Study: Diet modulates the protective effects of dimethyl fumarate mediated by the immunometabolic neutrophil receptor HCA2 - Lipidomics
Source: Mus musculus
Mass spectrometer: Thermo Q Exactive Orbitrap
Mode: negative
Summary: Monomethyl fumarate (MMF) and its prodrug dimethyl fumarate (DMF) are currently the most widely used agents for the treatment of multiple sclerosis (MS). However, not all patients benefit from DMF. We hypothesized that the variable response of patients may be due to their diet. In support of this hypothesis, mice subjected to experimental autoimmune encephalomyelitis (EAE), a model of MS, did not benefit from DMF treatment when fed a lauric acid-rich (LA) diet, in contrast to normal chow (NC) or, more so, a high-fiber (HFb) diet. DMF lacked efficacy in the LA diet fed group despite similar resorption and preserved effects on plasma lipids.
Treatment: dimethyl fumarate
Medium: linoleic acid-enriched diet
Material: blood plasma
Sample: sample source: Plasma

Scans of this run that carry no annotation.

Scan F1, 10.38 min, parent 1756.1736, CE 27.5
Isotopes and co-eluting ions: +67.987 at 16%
peak 1642.875 100, peak 872.828 78, peak 772.753 81, peak 645.452 74, peak 590.962 73, peak 498.336 71, peak 385.972 74, peak 303.724 59, peak 190.919 57, peak 158.700 53, peak 143.217 50

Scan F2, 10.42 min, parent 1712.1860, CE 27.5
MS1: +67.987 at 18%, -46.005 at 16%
peak 846.695 10, peak 819.581 22, peak 818.570 41, peak 509.341 12, peak 508.342 23, peak 504.916 11, peak 422.702 12, peak 328.237 27, peak 327.233 100, peak 320.726 10, peak 284.269 15, peak 283.268 71, peak 283.242 28, peak 229.198 10

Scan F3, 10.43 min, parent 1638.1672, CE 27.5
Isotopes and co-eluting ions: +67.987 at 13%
peak 818.569 33, peak 744.556 36, peak 508.341 13, peak 480.310 10, peak 327.234 59, peak 305.248 8, peak 283.269 36, peak 283.242 16, peak 281.249 100, peak 281.217 3, peak 255.233 37, peak 229.197 3, peak 224.070 4, peak 168.044 5

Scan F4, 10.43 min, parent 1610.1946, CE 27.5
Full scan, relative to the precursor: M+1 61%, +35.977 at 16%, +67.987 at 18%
peak 1215.389 13, peak 724.763 9, peak 716.582 75, peak 715.578 100, peak 708.275 11, peak 675.472 9, peak 348.423 9, peak 290.873 7, peak 283.265 12, peak 181.248 6, peak 168.044 14, peak 167.990 6, peak 122.707 5, peak 119.392 5

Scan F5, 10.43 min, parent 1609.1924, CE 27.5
peak 969.037 7, peak 715.576 100, peak 588.354 6, peak 391.368 6, peak 390.586 5, peak 382.732 6, peak 190.300 4, peak 168.044 9, peak 130.227 3, peak 126.938 3

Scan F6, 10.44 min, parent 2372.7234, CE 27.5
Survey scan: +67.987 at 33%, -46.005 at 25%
peak 2260.919 33, peak 1631.020 29, peak 920.204 25, peak 864.017 25, peak 845.411 35, peak 818.566 44, peak 744.556 39, peak 716.575 52, peak 546.282 27, peak 516.725 25, peak 329.674 21, peak 327.235 35, peak 281.249 100, peak 255.233 95

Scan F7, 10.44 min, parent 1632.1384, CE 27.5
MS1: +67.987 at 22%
peak 1184.890 25, peak 744.552 28, peak 598.742 23, peak 488.205 22, peak 402.376 19, peak 389.139 18, peak 369.467 17, peak 349.723 18, peak 281.249 54, peak 255.231 21, peak 163.433 13, peak 156.174 13, peak 117.485 12, peak 112.987 100

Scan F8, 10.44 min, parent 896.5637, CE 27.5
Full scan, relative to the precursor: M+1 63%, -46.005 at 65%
peak 874.106 30, peak 608.145 26, peak 296.250 22, peak 270.284 23, peak 219.171 21, peak 144.932 24, peak 128.148 21, peak 112.987 100, peak 92.043 19, peak 91.975 98

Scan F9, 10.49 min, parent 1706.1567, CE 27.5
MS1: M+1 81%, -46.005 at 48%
peak 1572.735 100, peak 440.616 66, peak 393.182 70, peak 382.444 75, peak 265.326 67, peak 210.873 55, peak 169.810 49, peak 142.938 55

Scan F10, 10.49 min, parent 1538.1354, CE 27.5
peak 744.555 23, peak 718.540 21, peak 717.582 7, peak 716.578 7, peak 715.581 5, peak 480.311 9, peak 462.299 2, peak 283.264 7, peak 281.249 84, peak 281.217 3, peak 255.233 100, peak 255.206 2, peak 227.202 16, peak 168.044 5

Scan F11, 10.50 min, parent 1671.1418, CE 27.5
peak 1007.387 30, peak 912.573 90, peak 911.566 100, peak 681.709 32, peak 667.197 25, peak 655.503 26, peak 329.249 42, peak 312.578 25, peak 283.266 59, peak 241.012 38, peak 238.436 21, peak 227.489 25, peak 216.069 20, peak 150.390 18

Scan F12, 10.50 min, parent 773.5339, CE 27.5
peak 671.787 9, peak 340.914 9, peak 297.356 10, peak 283.263 31, peak 282.251 21, peak 281.249 11, peak 279.233 100, peak 152.998 12, peak 130.943 7, peak 91.975 37

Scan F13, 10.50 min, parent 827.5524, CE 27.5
peak 784.870 10, peak 422.486 10, peak 306.245 9, peak 305.241 14, peak 304.236 43, peak 303.234 20, peak 285.273 11, peak 284.268 18, peak 283.266 11, peak 91.976 100

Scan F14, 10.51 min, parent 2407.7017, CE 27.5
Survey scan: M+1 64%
peak 992.724 16, peak 887.570 100, peak 765.371 15, peak 702.521 16, peak 617.233 13, peak 532.264 13, peak 305.249 29, peak 294.215 11, peak 283.263 19, peak 264.254 11, peak 241.012 21, peak 236.298 12, peak 214.158 10, peak 206.897 11

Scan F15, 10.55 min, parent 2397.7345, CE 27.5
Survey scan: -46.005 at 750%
peak 1661.058 14, peak 1146.323 14, peak 744.555 42, peak 697.518 10, peak 560.159 12, peak 387.202 9, peak 327.234 23, peak 283.265 14, peak 282.253 9, peak 281.249 100, peak 281.221 13, peak 255.233 32, peak 224.553 9

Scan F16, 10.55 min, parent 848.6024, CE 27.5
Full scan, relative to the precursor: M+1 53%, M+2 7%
peak 281.248 20, peak 255.233 6, peak 91.976 14, peak 89.025 100

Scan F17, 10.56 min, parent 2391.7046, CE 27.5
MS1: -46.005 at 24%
peak 1918.522 25, peak 1546.833 22, peak 1003.971 21, peak 939.210 20, peak 745.566 25, peak 744.557 67, peak 653.312 20, peak 629.280 18, peak 318.751 18, peak 307.770 15, peak 281.249 100, peak 255.234 36, peak 225.839 14, peak 177.953 12

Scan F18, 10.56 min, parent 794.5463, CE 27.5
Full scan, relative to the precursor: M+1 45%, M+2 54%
peak 744.558 6, peak 480.313 4, peak 462.303 2, peak 305.249 8, peak 303.233 7, peak 283.264 2, peak 281.249 100, peak 255.234 35, peak 224.070 3, peak 168.044 3, peak 91.977 14, peak 91.971 4

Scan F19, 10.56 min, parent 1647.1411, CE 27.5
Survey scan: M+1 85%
peak 1410.960 13, peak 938.429 9, peak 887.568 100, peak 581.312 18, peak 419.259 12, peak 305.250 24, peak 284.049 8, peak 283.265 28, peak 256.091 7, peak 253.646 7, peak 246.994 8, peak 242.897 9, peak 241.013 19, peak 238.219 8

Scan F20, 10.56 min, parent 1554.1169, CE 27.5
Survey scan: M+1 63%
peak 1279.746 18, peak 744.561 45, peak 681.973 14, peak 281.249 100, peak 255.233 39, peak 164.730 9, peak 153.618 8, peak 125.360 9, peak 119.143 8

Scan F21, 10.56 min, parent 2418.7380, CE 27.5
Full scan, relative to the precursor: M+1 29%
peak 2285.300 71, peak 624.553 61, peak 566.004 48, peak 317.575 41, peak 281.250 100, peak 229.487 38, peak 222.118 37

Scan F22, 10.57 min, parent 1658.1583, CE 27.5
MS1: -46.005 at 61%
peak 553.102 45, peak 319.924 36, peak 281.249 100, peak 199.316 31, peak 157.756 24, peak 146.648 26

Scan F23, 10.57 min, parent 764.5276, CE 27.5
peak 707.405 19, peak 595.755 19, peak 352.663 16, peak 303.233 100, peak 222.214 14, peak 217.970 15, peak 144.151 14, peak 91.977 45

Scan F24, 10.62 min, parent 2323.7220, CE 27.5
peak 745.560 10, peak 744.556 48, peak 480.310 6, peak 282.252 7, peak 281.249 100, peak 255.233 32

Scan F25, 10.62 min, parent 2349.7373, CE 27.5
peak 771.579 4, peak 770.572 15, peak 745.560 5, peak 744.556 30, peak 506.326 3, peak 480.311 4, peak 282.252 9, peak 281.249 100, peak 255.233 20

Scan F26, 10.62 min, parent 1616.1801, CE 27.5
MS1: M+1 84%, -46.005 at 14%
peak 933.964 2, peak 770.572 25, peak 679.039 2, peak 643.852 2, peak 506.325 5, peak 305.248 2, peak 281.272 2, peak 281.249 100

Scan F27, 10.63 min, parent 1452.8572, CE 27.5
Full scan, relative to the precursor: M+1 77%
peak 1452.875 95, peak 1145.761 33, peak 1065.133 15, peak 942.664 14, peak 679.041 14, peak 509.172 15, peak 306.083 100, peak 257.980 13, peak 158.047 26, peak 138.182 12, peak 113.026 12, peak 101.025 16

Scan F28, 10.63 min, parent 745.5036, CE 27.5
peak 481.311 3, peak 480.312 2, peak 282.252 76, peak 281.249 100, peak 256.237 24, peak 255.233 38, peak 224.069 3, peak 168.044 4, peak 91.978 2

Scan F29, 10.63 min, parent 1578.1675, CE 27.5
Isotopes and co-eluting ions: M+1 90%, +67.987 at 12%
peak 744.560 45, peak 503.066 7, peak 306.911 5, peak 281.278 8, peak 281.249 100, peak 263.165 6, peak 257.418 6, peak 255.234 33, peak 251.216 5, peak 247.570 5, peak 219.897 4, peak 164.035 4, peak 142.203 3, peak 110.629 3

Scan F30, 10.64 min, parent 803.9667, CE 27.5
peak 744.556 6, peak 480.310 4, peak 281.249 100, peak 255.233 35, peak 253.218 2, peak 224.070 2, peak 168.044 3

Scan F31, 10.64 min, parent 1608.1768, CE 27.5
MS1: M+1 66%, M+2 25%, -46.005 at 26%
peak 1582.405 100, peak 1244.900 90, peak 765.927 74, peak 684.567 83, peak 531.379 74, peak 343.050 75, peak 281.249 96, peak 255.235 67, peak 249.928 72, peak 243.984 63, peak 148.206 51, peak 137.387 47

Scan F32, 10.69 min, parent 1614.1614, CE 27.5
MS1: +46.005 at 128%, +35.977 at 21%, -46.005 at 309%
peak 1081.139 12, peak 934.589 13, peak 794.573 28, peak 768.621 21, peak 744.555 31, peak 485.256 11, peak 483.859 11, peak 403.718 12, peak 305.249 28, peak 303.234 69, peak 302.680 10, peak 283.265 23, peak 281.248 100, peak 255.233 23

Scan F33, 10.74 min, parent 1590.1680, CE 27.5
peak 770.571 18, peak 744.557 18, peak 506.325 4, peak 480.312 2, peak 283.264 3, peak 281.249 100, peak 255.233 13, peak 253.218 7

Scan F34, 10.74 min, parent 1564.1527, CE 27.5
peak 744.556 42, peak 480.311 6, peak 283.265 6, peak 281.249 100, peak 255.233 30, peak 253.218 18

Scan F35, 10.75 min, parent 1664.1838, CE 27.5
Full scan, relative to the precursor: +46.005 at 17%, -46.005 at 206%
peak 1168.804 3, peak 861.992 2, peak 794.570 38, peak 610.325 2, peak 508.344 11, peak 453.728 2, peak 439.333 2, peak 437.278 3, peak 303.233 100, peak 298.252 3, peak 283.265 36, peak 281.249 2, peak 259.243 5, peak 168.044 4

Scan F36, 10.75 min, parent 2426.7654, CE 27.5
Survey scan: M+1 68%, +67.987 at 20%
peak 2362.006 8, peak 873.764 7, peak 795.579 15, peak 794.572 20, peak 770.571 20, peak 745.563 9, peak 744.557 11, peak 506.333 6, peak 304.237 15, peak 303.233 75, peak 284.267 7, peak 283.264 36, peak 282.253 12, peak 281.249 100

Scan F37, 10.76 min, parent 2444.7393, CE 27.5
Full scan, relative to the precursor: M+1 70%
peak 681.713 49, peak 334.359 42, peak 281.248 100, peak 238.936 43, peak 227.728 41, peak 200.719 36

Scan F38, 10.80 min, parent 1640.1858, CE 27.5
peak 795.577 12, peak 794.570 15, peak 771.577 15, peak 770.571 19, peak 508.342 6, peak 506.326 4, peak 307.265 9, peak 304.237 16, peak 303.233 74, peak 284.268 7, peak 283.265 26, peak 282.252 21, peak 281.249 100, peak 259.243 4

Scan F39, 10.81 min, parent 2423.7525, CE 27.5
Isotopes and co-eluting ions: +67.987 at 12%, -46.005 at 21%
peak 795.576 9, peak 794.572 54, peak 745.551 5, peak 744.556 26, peak 508.344 10, peak 304.238 8, peak 303.267 5, peak 303.233 100, peak 283.265 44, peak 282.253 5, peak 281.249 50, peak 259.244 5, peak 255.234 13, peak 253.218 11

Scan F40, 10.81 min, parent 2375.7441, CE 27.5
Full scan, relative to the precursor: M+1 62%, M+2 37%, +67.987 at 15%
peak 1749.171 10, peak 1017.918 10, peak 795.573 17, peak 794.573 21, peak 745.561 23, peak 744.549 34, peak 304.238 16, peak 303.234 42, peak 283.265 29, peak 282.252 15, peak 281.279 10, peak 281.249 100, peak 255.234 28, peak 253.218 28

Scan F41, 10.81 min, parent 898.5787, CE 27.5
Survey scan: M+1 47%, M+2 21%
peak 875.100 3, peak 629.592 4, peak 505.915 3, peak 493.414 3, peak 303.232 16, peak 283.265 9, peak 112.987 66, peak 91.977 27, peak 89.025 100

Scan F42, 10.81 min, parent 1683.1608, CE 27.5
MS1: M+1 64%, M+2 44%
peak 1518.424 100, peak 1122.118 90, peak 974.596 89, peak 402.432 65, peak 328.939 54, peak 235.800 52, peak 231.593 54, peak 213.174 52, peak 197.825 52, peak 120.041 46

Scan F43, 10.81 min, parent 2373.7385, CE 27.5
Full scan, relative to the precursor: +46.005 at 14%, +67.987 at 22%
peak 794.571 41, peak 768.891 33, peak 744.552 42, peak 303.234 39, peak 295.407 35, peak 283.265 38, peak 281.249 100, peak 212.702 24, peak 210.774 25, peak 178.889 20

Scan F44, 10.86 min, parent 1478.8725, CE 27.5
peak 1478.876 91, peak 1421.439 16, peak 1171.784 17, peak 831.911 17, peak 655.186 13, peak 644.588 15, peak 306.084 100, peak 186.144 12, peak 158.046 16, peak 157.101 12, peak 113.026 20

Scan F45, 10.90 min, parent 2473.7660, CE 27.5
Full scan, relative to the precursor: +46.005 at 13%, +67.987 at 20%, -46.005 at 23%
peak 795.575 9, peak 794.571 50, peak 509.344 2, peak 508.339 10, peak 304.236 9, peak 303.233 100, peak 284.268 4, peak 283.264 41, peak 259.244 7

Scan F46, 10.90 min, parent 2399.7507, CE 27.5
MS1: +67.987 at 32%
peak 1409.010 22, peak 919.464 21, peak 794.572 38, peak 770.573 34, peak 744.554 44, peak 307.263 30, peak 303.233 74, peak 283.265 30, peak 281.249 100, peak 265.388 19, peak 255.234 35

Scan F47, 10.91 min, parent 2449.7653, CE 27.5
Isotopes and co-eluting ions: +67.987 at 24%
peak 1097.132 6, peak 795.578 21, peak 794.571 69, peak 771.595 6, peak 770.569 36, peak 575.172 7, peak 508.342 9, peak 307.264 25, peak 304.237 10, peak 303.233 100, peak 283.264 45, peak 282.255 6, peak 281.249 65, peak 255.233 9

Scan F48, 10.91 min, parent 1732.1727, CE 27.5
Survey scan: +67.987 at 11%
peak 1348.675 26, peak 1217.874 25, peak 1196.342 26, peak 1153.424 23, peak 1119.732 23, peak 794.580 27, peak 304.236 23, peak 303.233 100, peak 283.264 57, peak 171.351 16, peak 136.124 13

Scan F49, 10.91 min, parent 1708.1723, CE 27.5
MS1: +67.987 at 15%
peak 1286.398 62, peak 505.419 49, peak 436.367 43, peak 423.051 45, peak 303.234 100, peak 302.788 44, peak 243.494 35, peak 139.766 29

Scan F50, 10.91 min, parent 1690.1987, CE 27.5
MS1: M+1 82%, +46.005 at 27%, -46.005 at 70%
peak 820.587 22, peak 794.566 38, peak 681.030 18, peak 566.245 15, peak 483.516 18, peak 373.960 12, peak 366.310 13, peak 309.281 14, peak 303.233 100, peak 283.264 23, peak 223.525 13, peak 223.080 11, peak 192.307 10, peak 133.966 9

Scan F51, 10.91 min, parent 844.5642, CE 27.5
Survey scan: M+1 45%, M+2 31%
peak 813.577 8, peak 684.106 6, peak 474.020 7, peak 418.374 7, peak 307.265 40, peak 303.233 100, peak 293.195 7, peak 283.264 56, peak 281.249 66, peak 259.244 10, peak 255.233 14, peak 224.069 7, peak 168.044 7, peak 91.977 20

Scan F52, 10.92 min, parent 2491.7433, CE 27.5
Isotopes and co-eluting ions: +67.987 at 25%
peak 2120.486 71, peak 2063.354 83, peak 1658.815 73, peak 1536.240 100, peak 1327.455 71, peak 861.582 64, peak 789.479 65, peak 636.655 77, peak 514.095 59, peak 327.326 48, peak 303.235 63, peak 214.708 46, peak 212.464 42, peak 187.015 53

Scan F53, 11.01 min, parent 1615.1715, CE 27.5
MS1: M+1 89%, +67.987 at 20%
peak 1173.862 12, peak 795.577 18, peak 794.579 29, peak 745.561 18, peak 744.545 17, peak 567.655 10, peak 508.339 10, peak 304.237 25, peak 303.233 96, peak 283.264 42, peak 282.252 11, peak 281.249 100, peak 255.233 31, peak 253.217 17

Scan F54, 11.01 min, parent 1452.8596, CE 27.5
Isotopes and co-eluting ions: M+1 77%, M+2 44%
peak 1452.860 88, peak 1163.528 22, peak 713.536 20, peak 622.442 21, peak 355.918 20, peak 306.084 100, peak 243.839 18, peak 138.102 19, peak 121.127 18

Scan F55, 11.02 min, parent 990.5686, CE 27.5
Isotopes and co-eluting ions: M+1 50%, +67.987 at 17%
peak 284.287 8, peak 112.987 100, peak 91.979 15, peak 91.973 26, peak 88.917 7

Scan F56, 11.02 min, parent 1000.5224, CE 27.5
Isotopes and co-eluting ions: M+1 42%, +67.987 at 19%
peak 762.826 21, peak 575.599 20, peak 486.367 21, peak 401.825 19, peak 212.086 25, peak 208.169 19, peak 198.224 20, peak 183.221 18, peak 168.152 18, peak 146.940 24, peak 119.856 18, peak 91.974 100

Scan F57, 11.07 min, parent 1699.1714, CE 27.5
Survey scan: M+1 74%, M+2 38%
peak 973.980 18, peak 913.587 27, peak 888.573 44, peak 887.567 100, peak 779.023 16, peak 628.465 15, peak 419.259 22, peak 305.249 41, peak 283.265 31, peak 241.012 32, peak 182.300 10, peak 146.908 9

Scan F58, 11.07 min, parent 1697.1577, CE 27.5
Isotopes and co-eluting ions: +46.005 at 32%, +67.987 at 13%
peak 1063.820 11, peak 961.855 15, peak 887.571 100, peak 581.308 15, peak 518.277 11, peak 314.051 9, peak 305.249 29, peak 283.264 29, peak 256.445 9, peak 241.013 10, peak 203.392 7, peak 201.627 8, peak 152.998 9, peak 119.096 5

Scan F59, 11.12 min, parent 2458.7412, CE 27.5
peak 1658.974 2, peak 920.273 2, peak 888.569 18, peak 887.568 100, peak 603.295 3, peak 599.318 4, peak 581.311 10, peak 419.257 11, peak 305.249 27, peak 305.217 2, peak 297.039 2, peak 283.265 21, peak 241.013 18, peak 223.002 4

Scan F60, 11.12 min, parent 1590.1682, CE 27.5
peak 1500.081 7, peak 770.574 38, peak 744.554 33, peak 508.342 8, peak 444.153 5, peak 283.265 32, peak 281.249 70, peak 279.233 100, peak 265.070 4, peak 255.233 32, peak 253.217 21, peak 227.434 4, peak 206.287 5, peak 163.570 4

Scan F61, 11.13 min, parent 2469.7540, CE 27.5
peak 1421.542 16, peak 981.493 15, peak 770.569 61, peak 725.616 15, peak 283.265 38, peak 279.233 100, peak 204.876 11, peak 188.589 11, peak 171.973 9

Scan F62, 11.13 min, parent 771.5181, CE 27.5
peak 509.345 3, peak 284.268 23, peak 283.264 32, peak 280.237 66, peak 279.233 100, peak 224.070 3, peak 168.044 5

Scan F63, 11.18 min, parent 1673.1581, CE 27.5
peak 887.567 100, peak 581.311 13, peak 419.258 12, peak 305.249 25, peak 297.038 3, peak 283.265 23, peak 241.012 18, peak 223.002 4, peak 152.997 5

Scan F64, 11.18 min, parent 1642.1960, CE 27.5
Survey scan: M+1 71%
peak 796.589 18, peak 771.577 8, peak 770.573 19, peak 508.343 6, peak 309.281 14, peak 307.265 11, peak 304.238 10, peak 303.233 20, peak 284.268 6, peak 283.265 29, peak 281.248 6, peak 280.237 8, peak 279.233 100, peak 168.044 4

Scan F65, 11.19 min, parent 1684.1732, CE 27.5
peak 980.235 15, peak 865.329 21, peak 839.815 17, peak 771.578 37, peak 770.571 35, peak 604.965 16, peak 563.380 14, peak 413.296 13, peak 283.265 41, peak 280.234 24, peak 279.233 100, peak 242.316 15, peak 201.165 12, peak 197.099 12

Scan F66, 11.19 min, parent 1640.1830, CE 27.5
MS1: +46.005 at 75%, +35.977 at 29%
peak 1509.156 5, peak 794.569 35, peak 793.616 7, peak 770.571 36, peak 755.443 4, peak 508.341 19, peak 497.696 4, peak 423.938 4, peak 303.233 95, peak 283.264 69, peak 279.233 100, peak 259.242 4, peak 224.070 5, peak 168.044 6

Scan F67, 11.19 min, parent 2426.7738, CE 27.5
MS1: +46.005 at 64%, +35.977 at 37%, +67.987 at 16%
peak 1236.460 6, peak 1194.854 5, peak 796.585 8, peak 795.579 5, peak 794.575 10, peak 771.575 16, peak 770.569 30, peak 706.996 5, peak 508.340 10, peak 303.232 22, peak 284.268 6, peak 283.265 48, peak 280.237 14, peak 279.233 100

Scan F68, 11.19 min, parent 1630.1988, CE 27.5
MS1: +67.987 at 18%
peak 770.572 25, peak 760.961 5, peak 746.210 5, peak 508.341 9, peak 283.264 28, peak 279.233 100, peak 277.383 4, peak 263.089 4, peak 218.684 3, peak 192.674 3, peak 176.159 3, peak 152.429 2

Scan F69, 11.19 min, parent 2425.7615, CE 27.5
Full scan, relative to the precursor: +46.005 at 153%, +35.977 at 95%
peak 1756.070 24, peak 1323.286 21, peak 1237.043 23, peak 1155.139 21, peak 905.165 20, peak 794.572 28, peak 770.571 64, peak 517.912 18, peak 369.421 15, peak 353.397 17, peak 303.233 35, peak 283.264 35, peak 282.941 13, peak 279.234 100

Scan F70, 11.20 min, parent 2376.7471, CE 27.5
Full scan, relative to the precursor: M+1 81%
peak 1538.844 19, peak 904.863 14, peak 770.571 50, peak 744.551 15, peak 283.264 23, peak 281.249 43, peak 279.233 100, peak 255.232 20, peak 191.810 10, peak 176.674 10

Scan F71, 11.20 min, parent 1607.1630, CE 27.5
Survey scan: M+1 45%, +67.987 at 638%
peak 771.577 34, peak 283.265 53, peak 280.236 30, peak 279.233 100, peak 279.207 16, peak 183.133 11, peak 176.694 13, peak 168.543 11, peak 161.102 11

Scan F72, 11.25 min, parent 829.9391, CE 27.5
peak 770.571 5, peak 508.341 4, peak 283.265 34, peak 279.233 100, peak 168.044 3

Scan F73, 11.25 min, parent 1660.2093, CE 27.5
peak 1514.862 100, peak 594.794 93, peak 279.233 74, peak 190.872 53, peak 169.690 57, peak 161.007 44

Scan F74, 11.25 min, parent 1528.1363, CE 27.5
peak 1047.614 8, peak 646.195 8, peak 582.744 8, peak 366.149 7, peak 336.941 7, peak 282.253 19, peak 281.249 100, peak 278.284 7, peak 246.957 7, peak 227.489 6, peak 155.020 6, peak 130.037 6

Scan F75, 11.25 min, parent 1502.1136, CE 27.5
peak 523.269 22, peak 400.721 23, peak 283.265 26, peak 281.249 100, peak 255.234 27, peak 253.217 55, peak 200.727 19, peak 134.295 20

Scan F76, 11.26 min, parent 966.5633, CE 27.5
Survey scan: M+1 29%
peak 886.909 14, peak 741.000 14, peak 505.174 14, peak 245.901 13, peak 158.951 12, peak 112.987 100, peak 92.055 12, peak 91.978 41, peak 71.982 13

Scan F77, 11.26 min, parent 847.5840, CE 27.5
peak 280.235 6, peak 279.234 5, peak 272.014 6, peak 261.150 6, peak 191.224 5, peak 91.978 14, peak 91.972 6, peak 61.988 100, peak 60.053 4

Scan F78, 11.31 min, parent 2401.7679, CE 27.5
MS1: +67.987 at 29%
peak 771.577 11, peak 770.571 51, peak 508.341 6, peak 284.267 3, peak 283.264 32, peak 280.236 7, peak 279.233 100, peak 224.070 2

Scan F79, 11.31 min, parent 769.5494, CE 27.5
peak 509.798 16, peak 306.241 34, peak 305.240 87, peak 304.237 100, peak 303.232 91, peak 285.271 32, peak 284.267 63, peak 283.264 48, peak 243.732 12, peak 91.974 52, peak 77.030 11

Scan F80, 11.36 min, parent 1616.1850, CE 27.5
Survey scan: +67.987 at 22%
peak 771.575 21, peak 770.571 25, peak 509.344 3, peak 508.341 6, peak 307.265 2, peak 284.268 7, peak 283.264 35, peak 280.237 22, peak 279.233 100

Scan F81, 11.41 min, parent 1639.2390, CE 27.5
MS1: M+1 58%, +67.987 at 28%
peak 1551.641 8, peak 1143.983 9, peak 793.625 100, peak 579.116 7, peak 519.292 8, peak 283.133 6, peak 279.232 7, peak 263.204 6, peak 233.947 6, peak 168.044 14, peak 157.518 4, peak 121.490 4, peak 121.365 4

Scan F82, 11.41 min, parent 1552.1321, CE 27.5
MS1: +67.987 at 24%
peak 1312.845 3, peak 766.539 17, peak 738.021 3, peak 480.311 12, peak 414.993 2, peak 398.019 2, peak 303.233 100, peak 283.264 42, peak 259.244 9, peak 140.012 2

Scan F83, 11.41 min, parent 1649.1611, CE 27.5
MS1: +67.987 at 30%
peak 864.574 91, peak 863.570 100, peak 602.432 12, peak 581.312 15, peak 419.257 14, peak 382.917 11, peak 283.265 36, peak 281.250 36, peak 242.756 9, peak 241.013 33, peak 186.260 8, peak 181.245 7, peak 169.605 6

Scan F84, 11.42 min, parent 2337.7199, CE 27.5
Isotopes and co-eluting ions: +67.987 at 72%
peak 1852.163 13, peak 1673.315 12, peak 1465.756 11, peak 766.542 35, peak 491.879 9, peak 480.315 22, peak 436.255 10, peak 430.731 9, peak 402.468 10, peak 394.171 9, peak 332.366 10, peak 303.233 100, peak 283.264 49, peak 259.244 9

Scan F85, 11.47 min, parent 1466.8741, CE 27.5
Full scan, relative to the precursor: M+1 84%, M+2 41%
peak 1466.879 98, peak 1159.778 24, peak 854.864 15, peak 325.202 17, peak 306.084 100, peak 178.067 14, peak 158.047 30, peak 138.128 14, peak 113.026 14, peak 110.064 11, peak 101.025 12

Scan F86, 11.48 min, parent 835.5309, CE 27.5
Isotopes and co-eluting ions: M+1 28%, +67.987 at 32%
peak 741.035 14, peak 420.057 15, peak 327.233 16, peak 304.238 100, peak 303.232 95, peak 284.268 37, peak 283.265 48, peak 260.302 11, peak 260.096 13, peak 259.246 13, peak 91.975 48, peak 78.959 11

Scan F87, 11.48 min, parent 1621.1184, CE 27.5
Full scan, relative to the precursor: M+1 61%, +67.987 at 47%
peak 929.869 22, peak 304.234 19, peak 303.234 100, peak 283.264 35, peak 267.656 15, peak 245.488 19, peak 210.096 13, peak 177.679 13, peak 133.295 10

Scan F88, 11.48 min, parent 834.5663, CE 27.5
peak 766.538 4, peak 732.967 4, peak 480.310 5, peak 327.233 6, peak 303.233 100, peak 285.269 5, peak 283.265 43, peak 282.241 4, peak 281.241 5, peak 280.237 12, peak 279.233 7, peak 259.243 10, peak 140.014 4, peak 91.976 16

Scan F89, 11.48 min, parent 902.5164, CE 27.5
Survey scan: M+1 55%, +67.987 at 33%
peak 770.391 16, peak 766.544 26, peak 303.233 100, peak 283.265 50, peak 220.052 15, peak 174.884 16, peak 116.001 13, peak 91.977 62, peak 66.903 13

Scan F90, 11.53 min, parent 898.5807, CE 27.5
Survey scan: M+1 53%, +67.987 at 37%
peak 279.234 3, peak 112.987 100, peak 91.975 6

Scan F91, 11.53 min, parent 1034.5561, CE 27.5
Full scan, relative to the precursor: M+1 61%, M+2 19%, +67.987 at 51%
peak 767.435 6, peak 608.628 5, peak 434.111 5, peak 202.846 4, peak 180.973 7, peak 173.020 4, peak 112.987 100, peak 91.974 38
